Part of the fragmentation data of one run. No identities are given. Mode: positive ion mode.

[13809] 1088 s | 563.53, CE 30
225.25: 100; 151.17: 79; 301.48: 75; 77.20: 69; 354.11: 66; 105.81: 66; 313.45: 62; 100.76: 61; 527.77: 59; 120.37: 59; 101.28: 58; 62.76: 58; 305.28: 56; 75.56: 56; 239.29: 56; 405.19: 55; 53.43: 55; 136.07: 55

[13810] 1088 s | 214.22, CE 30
65.34: 100; 77.45: 93; 54.35: 91; 84.34: 90; 119.19: 88; 115.26: 88; 161.86: 87; 78.60: 87; 182.36: 82; 64.22: 82; 179.89: 82; 54.34: 79; 84.36: 78; 80.80: 77; 62.85: 77; 70.98: 75; 168.06: 74; 54.53: 74

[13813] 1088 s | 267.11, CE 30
62.93: 100; 65.49: 94; 84.47: 93; 93.81: 89; 105.91: 89; 163.87: 88; 65.40: 87; 120.92: 85; 88.94: 83; 210.82: 82; 192.47: 82; 212.51: 81; 62.92: 80; 232.68: 79; 68.09: 78; 62.93: 74; 91.06: 73; 211.68: 73

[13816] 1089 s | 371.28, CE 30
224.93: 100; 368.15: 46; 137.77: 44; 102.09: 43; 65.35: 40; 62.76: 36; 111.69: 36; 111.24: 35; 165.57: 34; 155.11: 34; 152.09: 34; 118.88: 34; 116.51: 34; 62.78: 32; 331.03: 32; 113.56: 32; 80.52: 32

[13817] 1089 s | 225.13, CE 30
224.92: 100; 63.41: 57; 81.73: 55; 61.02: 54; 222.10: 52; 52.05: 52; 71.54: 51; 105.90: 49; 176.17: 49; 68.65: 49; 51.66: 46; 180.62: 46; 198.01: 46; 52.18: 45; 59.22: 45; 152.15: 44; 77.90: 43; 133.61: 43

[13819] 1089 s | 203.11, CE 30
77.31: 100; 92.64: 86; 167.25: 79; 83.50: 79; 90.99: 76; 71.07: 76; 141.68: 73; 128.29: 73; 169.79: 71; 65.47: 67; 100.77: 65

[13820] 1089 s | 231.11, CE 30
222.90: 100; 74.05: 28; 97.77: 27; 71.06: 26; 68.15: 25; 68.09: 25; 98.16: 25; 208.55: 25; 78.69: 25; 71.05: 24; 72.64: 23; 94.81: 23; 91.08: 23; 50.16: 23; 65.54: 23; 111.55: 23; 65.39: 22; 94.98: 21

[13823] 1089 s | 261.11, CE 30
224.04: 100; 135.45: 37; 78.10: 36; 81.73: 36; 63.37: 36; 147.14: 35; 240.72: 34; 77.13: 33; 128.75: 33; 129.02: 32; 108.95: 32; 68.76: 30

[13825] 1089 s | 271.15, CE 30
58.25: 100; 77.41: 97; 68.19: 95; 188.07: 92; 65.57: 92; 102.64: 91; 71.05: 88; 125.41: 87; 87.92: 84; 103.00: 82; 239.68: 81; 69.02: 80; 72.06: 79; 58.34: 78; 74.24: 78; 53.64: 78; 56.69: 77; 92.24: 77

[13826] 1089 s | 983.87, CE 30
224.93: 100; 548.97: 89; 224.92: 84; 335.42: 83; 71.00: 82; 74.06: 81; 74.08: 81; 197.41: 80; 539.22: 80; 150.96: 77; 296.72: 74; 581.87: 72; 164.48: 71; 217.45: 70; 258.19: 70; 101.97: 69; 235.72: 68; 113.22: 63

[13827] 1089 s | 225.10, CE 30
77.03: 100; 68.15: 87; 111.89: 82; 62.72: 78; 90.20: 78; 200.97: 78; 101.35: 77; 140.54: 76; 207.72: 74; 62.29: 74; 62.90: 73; 102.32: 69

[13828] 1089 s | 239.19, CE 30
224.23: 100; 67.98: 37; 180.60: 36; 68.00: 35; 68.03: 30; 62.80: 30; 105.47: 30; 66.58: 29; 102.22: 29; 64.88: 29; 110.00: 28; 52.67: 28; 174.90: 28; 51.85: 28; 107.62: 26; 116.99: 26; 60.12: 24

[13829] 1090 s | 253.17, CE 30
224.21: 100; 183.93: 41; 68.81: 38; 231.37: 37; 155.81: 37; 81.43: 37; 116.98: 35; 249.96: 34; 77.90: 34; 120.23: 33; 173.60: 32; 114.30: 32; 125.19: 32; 107.18: 31; 50.75: 30; 109.49: 30; 73.60: 30; 73.76: 30

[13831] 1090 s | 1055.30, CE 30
73.05: 100; 301.48: 89; 740.90: 31; 503.56: 30; 1037.01: 30; 916.72: 30; 74.15: 30; 145.10: 30; 654.11: 29; 74.18: 28; 82.25: 27; 332.93: 25; 713.21: 25; 301.51: 25; 111.93: 25; 93.00: 23

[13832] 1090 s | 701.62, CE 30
224.28: 100; 301.49: 61; 611.68: 57; 495.94: 56; 371.69: 56; 422.45: 55; 574.25: 53; 683.97: 52; 636.34: 50; 203.60: 49; 65.61: 49; 51.56: 48; 506.38: 47; 72.16: 47; 50.80: 46; 68.29: 45; 97.24: 45; 59.22: 42

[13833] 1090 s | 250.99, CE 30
225.15: 100; 93.12: 39; 56.02: 39; 55.78: 37; 64.27: 37; 102.57: 36; 50.88: 35

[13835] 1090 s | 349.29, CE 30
222.60: 100; 222.58: 81; 101.82: 57; 301.48: 51; 210.87: 49; 68.87: 48; 173.77: 45; 65.97: 44; 86.31: 43; 192.86: 43; 66.10: 42; 76.13: 42; 61.12: 42; 277.47: 41; 66.90: 41; 290.29: 41; 68.80: 40; 66.09: 40

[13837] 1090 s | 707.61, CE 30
225.33: 100; 413.62: 65; 85.09: 59; 184.34: 58; 91.32: 57; 323.04: 55; 383.66: 55; 447.22: 53; 173.15: 52; 74.41: 52; 203.73: 52; 68.26: 52; 85.48: 50; 100.47: 50; 74.19: 49; 62.93: 49; 91.92: 49; 365.21: 48

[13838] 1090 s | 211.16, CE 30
68.23: 100; 77.42: 91; 63.03: 73; 116.48: 71; 203.31: 66; 181.95: 64; 73.21: 64; 186.07: 64; 102.27: 64; 107.70: 64; 71.10: 63; 108.37: 63; 134.86: 63; 67.69: 60; 91.57: 59; 50.50: 59; 115.90: 58; 65.50: 57

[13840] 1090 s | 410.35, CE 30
221.09: 100; 221.10: 49; 301.48: 38; 68.18: 29; 256.81: 28; 62.93: 27; 68.14: 25; 91.17: 24; 62.97: 24; 75.03: 22; 84.18: 22; 352.39: 22; 102.10: 22; 68.20: 22; 77.39: 22; 246.64: 22; 56.24: 21; 115.26: 21

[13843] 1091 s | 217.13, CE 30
68.17: 100; 209.63: 96; 68.17: 94; 64.25: 93; 134.53: 93; 71.05: 91; 96.64: 91; 81.81: 89; 71.07: 88; 74.10: 88; 204.13: 82; 102.34: 80; 68.15: 78; 93.10: 77; 62.93: 75; 54.46: 73; 50.10: 72; 50.14: 69

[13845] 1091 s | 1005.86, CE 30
223.27: 100; 223.26: 63; 696.58: 34; 958.96: 31; 929.48: 29; 487.50: 29; 291.26: 29; 82.55: 29; 120.59: 28; 301.50: 27; 356.64: 26; 97.70: 26; 124.37: 25

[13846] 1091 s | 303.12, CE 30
224.68: 100; 68.01: 58; 103.78: 52; 90.14: 49; 71.58: 49; 157.54: 48; 206.71: 48; 73.99: 48; 88.45: 47; 65.62: 47; 137.33: 46; 121.53: 43; 101.57: 43; 51.47: 43; 112.02: 43; 82.34: 43; 60.30: 43; 87.88: 41

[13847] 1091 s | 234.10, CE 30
224.68: 100; 65.95: 55; 77.92: 52; 141.27: 49; 63.41: 49; 144.36: 47; 116.58: 47; 74.66: 47; 93.46: 45; 65.93: 45; 181.95: 45; 159.08: 44; 71.49: 44; 97.81: 44; 174.59: 44; 98.21: 43; 114.37: 43; 65.94: 41

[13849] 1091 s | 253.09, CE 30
220.81: 100; 220.80: 49; 107.71: 21; 224.64: 20; 72.51: 19; 71.24: 18; 206.86: 18; 67.93: 18; 63.06: 17; 150.04: 17; 63.91: 17; 65.44: 17; 125.90: 17; 196.92: 16; 60.65: 16; 62.96: 16; 63.83: 16; 58.31: 15

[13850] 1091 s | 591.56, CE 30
74.00: 100; 225.40: 97; 225.41: 93; 65.38: 77; 70.94: 73; 64.26: 72; 88.40: 71; 102.11: 71; 62.84: 69; 68.08: 68; 70.97: 67; 68.10: 66; 73.95: 64; 65.38: 61; 77.27: 60; 313.00: 60; 66.85: 60; 122.39: 58

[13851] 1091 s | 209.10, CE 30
74.08: 100; 77.39: 96; 68.11: 85; 62.89: 81; 74.03: 77; 71.11: 77; 62.89: 75; 107.49: 74; 152.63: 74; 73.80: 74; 71.02: 74; 56.63: 74; 117.96: 72; 84.64: 71; 77.37: 71; 84.68: 70; 63.55: 66

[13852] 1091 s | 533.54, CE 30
220.73: 100; 220.71: 93; 301.50: 51; 301.48: 38; 68.16: 28; 107.75: 26; 293.91: 25; 80.90: 25; 71.10: 24; 454.89: 24; 264.78: 24; 228.73: 24; 192.69: 24; 63.55: 23; 80.81: 23; 109.07: 23; 62.99: 22; 117.45: 22

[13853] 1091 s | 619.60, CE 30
220.71: 100; 301.49: 28; 494.99: 18; 66.48: 16; 598.46: 15; 115.81: 14; 402.18: 14; 84.53: 14; 56.44: 14; 61.19: 14; 387.70: 13; 76.96: 13; 321.42: 13; 71.72: 13; 56.71: 12; 65.90: 12; 193.39: 12; 79.88: 12

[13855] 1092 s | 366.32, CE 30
221.68: 100; 301.49: 36; 102.10: 19; 71.03: 19; 237.55: 18; 71.18: 18; 98.87: 18; 67.36: 17; 126.24: 17; 56.15: 17; 232.46: 17; 59.54: 17; 77.43: 17; 307.69: 17; 90.86: 16; 58.37: 16; 71.87: 16; 77.73: 16

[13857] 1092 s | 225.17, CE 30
108.79: 100; 192.90: 100; 68.17: 99; 68.07: 97; 215.23: 95; 90.23: 91; 157.54: 89; 71.15: 84; 55.40: 83; 70.19: 79; 74.16: 75

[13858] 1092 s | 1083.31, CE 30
222.53: 100; 301.49: 45; 222.52: 43; 624.14: 39; 1019.27: 35; 899.61: 35; 244.85: 34; 574.77: 33; 191.29: 32; 103.06: 32; 84.30: 31; 97.06: 30; 153.32: 29; 83.28: 29; 116.12: 29; 159.74: 28; 173.90: 28; 221.41: 28

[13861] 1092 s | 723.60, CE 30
301.48: 100; 527.24: 49; 262.85: 48; 123.50: 47; 269.87: 46; 293.09: 46; 152.85: 45; 495.35: 42; 74.14: 42; 208.22: 42; 68.08: 42; 88.50: 41; 301.18: 41; 455.37: 41; 152.25: 40; 261.29: 40; 100.85: 40; 237.38: 38

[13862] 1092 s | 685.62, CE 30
222.97: 100; 301.49: 51; 157.86: 38; 518.21: 37; 71.02: 37; 128.11: 35; 63.89: 35; 65.42: 34; 511.67: 34; 313.42: 33; 131.97: 32; 227.04: 32; 95.25: 31; 102.10: 31; 71.21: 30; 84.71: 30; 65.44: 29; 65.44: 28

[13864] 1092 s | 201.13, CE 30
73.75: 100; 70.95: 82; 68.02: 82; 113.49: 75; 137.49: 70; 142.49: 69; 62.84: 68; 70.95: 68; 122.56: 66; 66.90: 64; 66.29: 62; 65.38: 62; 65.41: 61

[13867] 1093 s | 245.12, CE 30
222.68: 100; 84.53: 29; 77.33: 28; 65.46: 25; 62.92: 25; 74.08: 22; 65.46: 22; 93.77: 22; 104.85: 22; 59.87: 21

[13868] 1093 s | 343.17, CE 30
301.49: 100; 115.27: 45; 135.46: 44; 58.32: 44; 289.12: 43; 181.21: 42; 64.92: 41; 68.13: 41; 58.19: 41; 56.07: 40; 51.46: 40; 72.99: 39; 206.09: 38; 70.05: 37; 183.07: 36; 177.68: 36; 67.70: 35

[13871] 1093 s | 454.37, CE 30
221.54: 100; 221.55: 58; 301.49: 42; 63.44: 30; 66.01: 29; 181.67: 27; 65.98: 27; 78.00: 27; 66.09: 27; 447.75: 27; 157.07: 26; 78.00: 26; 158.57: 26; 384.93: 26; 70.88: 25; 98.91: 25; 268.44: 25; 106.73: 25

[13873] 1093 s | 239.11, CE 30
225.39: 100; 74.17: 91; 105.24: 88; 142.14: 84; 73.77: 84; 58.84: 84; 62.83: 81; 183.24: 74; 63.83: 73; 135.30: 73; 88.92: 71; 55.54: 67; 62.91: 67; 108.54: 67; 97.60: 63

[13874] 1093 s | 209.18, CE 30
116.38: 100; 78.63: 94; 111.86: 86; 50.52: 83; 157.00: 83; 62.92: 78; 204.26: 77; 62.92: 76; 59.06: 76; 104.01: 75; 174.60: 73; 156.13: 69; 55.50: 66

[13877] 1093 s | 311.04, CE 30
223.12: 100; 223.14: 96; 301.49: 94; 65.99: 81; 61.03: 65; 166.99: 64; 71.64: 63; 50.89: 61; 58.74: 61; 63.42: 61; 63.45: 60; 87.59: 60; 100.88: 59; 123.54: 59; 63.47: 59; 60.96: 58; 51.25: 56; 136.79: 56

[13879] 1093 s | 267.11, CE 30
225.63: 100; 92.87: 57; 70.96: 53; 68.15: 53; 136.09: 46; 50.33: 45; 62.82: 45; 68.11: 45; 104.60: 45; 58.28: 44; 225.56: 44; 65.38: 44; 71.76: 44; 194.66: 44; 51.32: 42; 74.08: 42; 107.67: 41; 53.75: 41

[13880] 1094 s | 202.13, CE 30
74.21: 100; 65.56: 91; 63.57: 84; 77.47: 81; 71.14: 79; 84.66: 76; 65.57: 73; 96.47: 72; 97.41: 71; 75.53: 71; 93.14: 70; 68.38: 69; 157.84: 69; 77.36: 69; 97.41: 66; 89.48: 64; 80.97: 62; 152.78: 62

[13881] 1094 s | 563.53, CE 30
222.76: 100; 393.75: 27; 199.49: 25; 112.16: 22; 51.78: 22; 450.53: 22; 52.75: 22; 94.66: 21; 62.85: 21; 65.39: 21; 505.76: 21; 536.37: 20; 51.22: 20; 60.58: 19; 60.87: 19

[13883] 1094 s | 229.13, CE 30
224.80: 100; 224.82: 69; 81.73: 64; 221.27: 57; 140.67: 56; 74.69: 55; 51.81: 54; 96.69: 54; 100.78: 53; 84.98: 51; 120.58: 48; 93.57: 47

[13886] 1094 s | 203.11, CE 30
65.47: 100; 66.14: 97; 68.04: 90; 67.44: 87; 77.28: 86; 65.45: 77; 65.35: 72; 65.38: 70; 60.51: 66; 50.19: 64

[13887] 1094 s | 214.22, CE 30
80.70: 100; 68.11: 94; 65.45: 93; 133.66: 88; 65.41: 87; 112.00: 84; 79.52: 80; 210.28: 80; 80.78: 79; 62.82: 76; 92.78: 75; 89.89: 74

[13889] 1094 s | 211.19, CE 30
63.34: 100; 65.97: 97; 71.67: 96; 123.88: 95; 63.41: 93; 199.81: 87; 66.33: 86; 190.26: 86; 96.60: 85; 165.02: 81; 122.69: 81; 128.64: 81; 63.44: 79; 50.78: 76; 65.93: 76

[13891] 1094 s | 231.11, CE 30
223.85: 100; 70.99: 42; 68.12: 42; 206.48: 40; 66.40: 33; 107.30: 32; 65.50: 31; 163.62: 30; 65.43: 29; 53.58: 27; 62.97: 27; 63.52: 27; 57.25: 27

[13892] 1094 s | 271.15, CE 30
222.89: 100; 62.84: 45; 62.88: 41; 87.76: 36; 51.12: 35; 62.89: 35; 65.45: 34; 166.05: 34; 179.32: 34; 109.78: 32; 150.36: 32; 68.12: 32; 188.06: 31; 80.74: 31; 92.38: 30; 55.83: 30; 117.32: 30; 77.14: 29

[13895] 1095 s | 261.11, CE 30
224.04: 100; 201.17: 41; 84.23: 36; 67.52: 36; 65.23: 35; 71.55: 34; 182.70: 34; 61.00: 34; 159.87: 33; 224.05: 33; 63.35: 32; 168.82: 32; 114.08: 32; 98.34: 30; 115.19: 30

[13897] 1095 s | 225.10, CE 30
74.08: 100; 74.20: 90; 71.03: 88; 64.14: 81; 63.00: 80; 169.97: 80; 68.27: 78; 63.05: 77; 191.61: 76; 53.84: 74; 68.36: 74; 68.28: 70; 117.23: 70; 69.30: 68; 161.14: 66; 58.34: 65

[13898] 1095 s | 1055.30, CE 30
301.48: 100; 482.14: 30; 354.36: 29; 1027.98: 27; 316.70: 26; 775.06: 26; 85.51: 26; 77.18: 25; 188.56: 25; 74.15: 25; 182.90: 25; 311.29: 24; 145.24: 24; 119.64: 24; 176.21: 24; 147.22: 22

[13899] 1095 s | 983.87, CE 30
301.48: 100; 74.03: 59; 77.25: 54; 79.27: 54; 81.98: 53; 112.97: 52; 126.57: 49; 255.54: 49; 71.09: 47; 140.33: 47; 87.31: 47; 89.34: 47; 77.68: 47; 69.84: 45; 91.24: 45; 238.99: 44

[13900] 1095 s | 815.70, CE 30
224.23: 100; 70.96: 42; 181.61: 41; 500.84: 40; 165.63: 39; 244.54: 36; 224.22: 36; 68.08: 35; 112.55: 35; 94.34: 34; 742.11: 34; 184.76: 34; 424.70: 33; 126.15: 31; 130.60: 31; 267.00: 31; 62.86: 31; 84.82: 31

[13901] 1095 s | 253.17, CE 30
224.22: 100; 192.67: 56; 149.83: 54; 66.01: 54; 212.60: 54; 63.45: 52; 140.58: 52; 218.71: 52; 181.26: 51; 79.80: 49; 171.83: 48; 149.53: 48; 63.53: 48; 74.77: 48; 169.09: 47; 176.47: 46; 80.96: 46; 161.88: 46

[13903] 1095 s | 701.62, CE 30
301.48: 100; 188.04: 46; 77.02: 43; 472.70: 42; 433.49: 41; 80.33: 41; 73.75: 40; 67.92: 40; 119.84: 40; 481.82: 39; 109.04: 39; 50.37: 38; 451.84: 37; 52.01: 37; 99.28: 36; 96.21: 36; 131.42: 36; 62.72: 35

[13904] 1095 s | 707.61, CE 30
225.16: 100; 326.35: 44; 84.16: 44; 427.28: 43; 65.16: 43; 84.17: 42; 62.63: 42; 62.64: 41; 62.51: 40; 65.11: 40; 65.14: 39; 51.71: 39; 68.20: 39; 640.36: 39; 57.96: 38; 97.03: 38; 236.81: 37; 54.79: 36

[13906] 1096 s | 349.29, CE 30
224.28: 100; 224.27: 83; 121.95: 54; 67.89: 53; 83.51: 52; 191.82: 51; 67.89: 51; 336.55: 50; 55.77: 50; 76.92: 49; 62.67: 49; 301.48: 49; 62.63: 47; 65.14: 47; 204.39: 46; 76.93: 46; 70.75: 46; 73.76: 46

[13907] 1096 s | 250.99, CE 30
224.27: 100; 74.52: 67; 74.82: 60; 98.66: 59; 123.64: 58; 141.03: 56; 67.88: 52; 192.91: 52; 68.49: 52; 63.31: 49; 52.89: 46; 58.25: 46

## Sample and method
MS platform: Thermo Q Exactive HF-X Orbitrap
Sample: method: reversed phase C30, polarity switching; run type: pooled QC; chromatography: Reversed phase; Thermo Accucore C30 (150 x 2.1 mm, 2.6 µm); sample source: Plasma VLDL Fraction; material: Blood (plasma)
Dataset: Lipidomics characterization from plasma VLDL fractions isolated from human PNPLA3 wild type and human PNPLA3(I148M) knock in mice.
